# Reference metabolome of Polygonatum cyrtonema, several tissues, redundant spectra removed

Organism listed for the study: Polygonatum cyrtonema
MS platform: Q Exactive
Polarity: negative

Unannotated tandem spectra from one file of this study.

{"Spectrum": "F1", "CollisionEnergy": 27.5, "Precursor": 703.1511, "mz": [67.018, 72.992, 73.028, 111.008, 119.049, 143.034, 154.998, 163.039, 169.013, 173.008, 205.035, 206.040, 327.088, 458.748], "intensity": [11, 25, 9, 99, 100, 12, 8, 74, 20, 22, 71, 7, 32, 6]}

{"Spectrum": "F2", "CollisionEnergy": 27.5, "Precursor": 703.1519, "mz": [59.013, 61.987, 111.008, 119.049, 120.053, 143.034, 163.039, 164.043, 187.024, 327.087, 328.091, 667.388], "intensity": [3, 6, 8, 100, 4, 2, 56, 2, 2, 48, 5, 4]}

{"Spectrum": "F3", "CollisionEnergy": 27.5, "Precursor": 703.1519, "mz": [93.033, 111.008, 119.049, 120.053, 131.049, 133.065, 145.065, 163.039, 164.043, 169.013, 239.107, 240.111, 283.098, 327.087], "intensity": [46, 7, 100, 4, 3, 3, 21, 64, 3, 8, 51, 4, 28, 21]}

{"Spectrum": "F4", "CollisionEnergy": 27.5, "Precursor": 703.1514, "mz": [93.033, 97.028, 111.008, 119.049, 143.034, 163.039, 169.013, 173.008, 205.035, 237.092, 239.108, 283.097, 327.087, 328.090], "intensity": [5, 5, 23, 68, 7, 31, 25, 3, 6, 8, 7, 8, 100, 8]}

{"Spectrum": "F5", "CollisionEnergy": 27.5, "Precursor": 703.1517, "mz": [59.013, 93.033, 111.008, 119.049, 145.065, 163.039, 169.014, 197.096, 205.035, 239.107, 283.098, 301.108, 327.087, 328.091], "intensity": [5, 36, 19, 100, 8, 41, 5, 5, 6, 22, 8, 8, 90, 9]}

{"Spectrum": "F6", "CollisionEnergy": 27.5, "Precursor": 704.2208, "mz": [59.013, 61.987, 558.191], "intensity": [6, 100, 3]}

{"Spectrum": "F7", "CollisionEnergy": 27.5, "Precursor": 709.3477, "mz": [71.013, 78.985, 79.956, 80.964, 87.007, 94.980, 122.975, 134.975, 148.991, 152.986, 164.985, 225.007, 495.189, 709.348], "intensity": [9, 7, 13, 82, 3, 18, 4, 7, 7, 6, 13, 24, 4, 100]}

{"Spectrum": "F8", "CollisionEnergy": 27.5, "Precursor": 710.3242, "mz": [61.987], "intensity": [100]}

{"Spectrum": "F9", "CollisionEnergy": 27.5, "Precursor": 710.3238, "mz": [59.012, 61.987], "intensity": [2, 100]}

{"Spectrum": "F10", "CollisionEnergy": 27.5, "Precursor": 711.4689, "mz": [59.013, 71.013, 89.023, 101.023, 183.138, 195.138, 213.149, 214.152, 253.093, 279.233, 280.236, 475.379], "intensity": [3, 2, 2, 3, 10, 20, 85, 6, 18, 100, 10, 4]}

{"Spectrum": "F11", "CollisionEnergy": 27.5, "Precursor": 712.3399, "mz": [61.987], "intensity": [100]}

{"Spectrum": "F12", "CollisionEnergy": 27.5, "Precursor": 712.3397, "mz": [61.987], "intensity": [100]}
